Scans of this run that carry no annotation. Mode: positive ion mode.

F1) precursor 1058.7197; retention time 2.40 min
> 524.372 (int. 80)
> 546.352 (int. 44)
> 1047.731 (int. 344)
> 1048.737 (int. 26)
> 1058.720 (int. 1000)

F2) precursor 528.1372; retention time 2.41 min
> 104.108 (int. 235)
> 105.112 (int. 161)
> 106.113 (int. 57)
> 124.999 (int. 63)
> 184.072 (int. 1000)
> 185.075 (int. 610)
> 186.077 (int. 582)
> 187.082 (int. 233)
> 188.085 (int. 96)
> 343.312 (int. 65)
> 471.307 (int. 329)
> 472.288 (int. 76)
> 472.313 (int. 61)
> 509.365 (int. 206)
> 510.374 (int. 795)
> 511.208 (int. 64)
> 524.349 (int. 126)
> 524.371 (int. 299)
> 524.398 (int. 72)
> 525.371 (int. 633)
> 526.376 (int. 226)

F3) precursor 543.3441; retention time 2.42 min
> 86.097 (int. 7)
> 104.107 (int. 91)
> 162.947 (int. 11)
> 184.072 (int. 8)
> 236.981 (int. 6)
> 240.100 (int. 12)
> 316.949 (int. 10)
> 323.227 (int. 11)
> 341.305 (int. 40)
> 443.230 (int. 6)
> 447.216 (int. 16)
> 447.289 (int. 14)
> 459.215 (int. 32)
> 477.228 (int. 14)
> 503.246 (int. 17)
> 504.801 (int. 12)
> 506.291 (int. 30)
> 506.360 (int. 160)
> 513.808 (int. 61)
> 541.616 (int. 10)
> 543.344 (int. 1000)

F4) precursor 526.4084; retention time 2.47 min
> 86.098 (int. 53)
> 104.108 (int. 289)
> 105.111 (int. 111)
> 125.000 (int. 59)
> 184.073 (int. 1000)
> 185.077 (int. 477)
> 186.078 (int. 335)
> 343.311 (int. 66)
> 449.293 (int. 34)
> 508.366 (int. 731)
> 524.693 (int. 75)

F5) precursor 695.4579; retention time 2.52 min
> 59.063 (int. 356)
> 104.107 (int. 74)
> 184.074 (int. 125)
> 412.200 (int. 34)
> 524.389 (int. 84)
> 525.365 (int. 50)
> 546.343 (int. 105)
> 554.334 (int. 824)
> 554.832 (int. 58)
> 562.311 (int. 105)
> 562.336 (int. 44)
> 580.541 (int. 175)
> 605.179 (int. 80)
> 605.195 (int. 35)
> 635.162 (int. 41)
> 635.435 (int. 27)
> 636.425 (int. 27)
> 637.387 (int. 62)
> 660.416 (int. 105)
> 677.444 (int. 117)
> 678.322 (int. 42)
> 695.453 (int. 1000)

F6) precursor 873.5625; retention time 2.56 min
> 104.104 (int. 14)
> 184.072 (int. 110)
> 185.075 (int. 11)
> 219.171 (int. 23)
> 236.176 (int. 12)
> 237.088 (int. 22)
> 237.109 (int. 12)
> 408.378 (int. 26)
> 546.347 (int. 25)
> 549.313 (int. 13)
> 572.355 (int. 23)
> 638.304 (int. 10)
> 645.226 (int. 10)
> 659.296 (int. 15)
> 753.243 (int. 53)
> 813.342 (int. 55)
> 814.477 (int. 16)
> 819.516 (int. 35)
> 819.545 (int. 92)
> 837.553 (int. 92)
> 837.578 (int. 19)
> 838.496 (int. 17)
> 838.580 (int. 22)
> 855.508 (int. 11)
> 855.561 (int. 318)
> 870.759 (int. 17)
> 873.565 (int. 1000)

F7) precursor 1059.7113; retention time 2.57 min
> 104.108 (int. 63)
> 184.070 (int. 54)
> 279.159 (int. 40)
> 405.268 (int. 48)
> 422.341 (int. 49)
> 423.232 (int. 93)
> 423.271 (int. 33)
> 524.373 (int. 281)
> 599.818 (int. 98)
> 637.307 (int. 162)
> 654.324 (int. 41)
> 659.288 (int. 165)
> 776.465 (int. 67)
> 828.538 (int. 69)
> 828.587 (int. 185)
> 869.305 (int. 47)
> 917.953 (int. 130)
> 918.465 (int. 1000)
> 918.948 (int. 105)
> 918.979 (int. 267)
> 1059.713 (int. 400)

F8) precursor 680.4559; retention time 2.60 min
> 184.074 (int. 221)
> 337.024 (int. 25)
> 393.090 (int. 55)
> 469.121 (int. 57)
> 496.343 (int. 10)
> 525.182 (int. 114)
> 526.194 (int. 13)
> 581.240 (int. 169)
> 620.396 (int. 11)
> 637.305 (int. 112)
> 649.312 (int. 9)
> 650.309 (int. 9)
> 680.447 (int. 1000)

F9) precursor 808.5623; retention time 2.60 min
> 171.147 (int. 6)
> 184.073 (int. 110)
> 637.313 (int. 18)
> 638.299 (int. 6)
> 650.441 (int. 55)
> 654.338 (int. 8)
> 659.287 (int. 14)
> 690.468 (int. 28)
> 754.538 (int. 12)
> 772.535 (int. 10)
> 772.557 (int. 15)
> 790.555 (int. 100)
> 805.963 (int. 6)
> 808.569 (int. 1000)

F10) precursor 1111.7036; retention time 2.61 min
> 473.320 (int. 39)
> 474.319 (int. 67)
> 474.352 (int. 31)
> 475.210 (int. 54)
> 475.241 (int. 62)
> 475.297 (int. 158)
> 475.331 (int. 39)
> 487.275 (int. 89)
> 546.351 (int. 1000)
> 581.252 (int. 43)
> 637.304 (int. 390)
> 638.311 (int. 205)
> 654.330 (int. 86)
> 655.336 (int. 79)
> 659.290 (int. 110)
> 916.401 (int. 43)
> 930.541 (int. 54)
> 972.486 (int. 78)
> 972.973 (int. 74)
> 974.931 (int. 181)
> 975.435 (int. 59)
> 1080.591 (int. 105)
> 1103.052 (int. 35)
> 1111.695 (int. 243)

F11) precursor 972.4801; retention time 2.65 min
> 581.242 (int. 181)
> 637.303 (int. 1000)
> 638.310 (int. 61)
> 654.330 (int. 351)
> 972.481 (int. 192)

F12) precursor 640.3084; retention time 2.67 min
> 339.029 (int. 15)
> 395.092 (int. 29)
> 396.092 (int. 22)
> 471.131 (int. 10)
> 526.178 (int. 11)
> 527.186 (int. 53)
> 527.213 (int. 12)
> 528.192 (int. 97)
> 582.253 (int. 12)
> 583.247 (int. 104)
> 584.251 (int. 326)
> 623.323 (int. 37)
> 638.276 (int. 10)
> 640.315 (int. 1000)

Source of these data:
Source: Rattus norvegicus
Study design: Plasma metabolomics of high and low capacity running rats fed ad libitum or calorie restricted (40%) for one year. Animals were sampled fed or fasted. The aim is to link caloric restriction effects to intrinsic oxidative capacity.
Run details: feeding state: Fast; material: plasma; genotype: high capacity runner; method: reversed phase LC-QTOF; time: 52 weeks of diet; treatment: ad libitum feeding
Title: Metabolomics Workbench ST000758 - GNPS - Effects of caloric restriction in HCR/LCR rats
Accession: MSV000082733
